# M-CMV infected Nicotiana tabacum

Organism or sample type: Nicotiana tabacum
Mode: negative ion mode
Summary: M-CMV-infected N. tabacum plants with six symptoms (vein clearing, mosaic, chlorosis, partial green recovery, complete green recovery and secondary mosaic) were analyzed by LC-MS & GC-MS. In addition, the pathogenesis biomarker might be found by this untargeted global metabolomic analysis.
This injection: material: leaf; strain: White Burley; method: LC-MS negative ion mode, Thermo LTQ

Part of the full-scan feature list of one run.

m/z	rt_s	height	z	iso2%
291.2	321	2.9e4	-	-
263.3	322	3.4e4	1	-
676.5	322	9.2e3	-	-
309.3	322	1.5e4	-	-
721.6	322	1.1e4	-	-
311.3	323	1.8e5	1	6
373.0	323	7.7e4	1	10
124.0	323	3.6e4	-	-
577.5	323	3.4e4	1	14
251.3	323	2.1e4	-	-
235.2	323	1.1e4	-	-
613.4	323	1.0e4	-	-
642.7	323	8.6e3	-	-
656.8	323	6.9e3	-	-
269.3	323	1.1e4	-	-
421.4	323	7.5e3	1	-
593.5	324	1.6e4	-	-
321.3	324	1.5e4	-	-
254.5	324	7.5e6	1	2
253.7	324	1.8e6	-	-
509.5	324	4.1e5	-	-
508.5	324	2.0e5	-	-
507.4	324	5.8e4	-	-
431.4	324	2.2e4	1	-
834.2	324	1.9e4	-	-
511.5	324	1.7e4	-	-
300.3	324	1.4e4	-	-
659.6	324	1.3e4	-	-
353.3	324	1.2e4	-	-
352.2	324	9.0e3	-	-
337.5	324	8.1e3	-	-
587.6	324	8.0e3	-	-
252.5	325	1.8e5	-	-
505.4	325	7.7e4	1	-
92.3	325	1.6e4	-	-
373.5	325	7.3e3	-	-
227.3	325	1.8e5	1	3
485.3	325	3.5e4	-	-
859.5	325	1.7e4	-	-
397.2	325	8.5e3	-	-
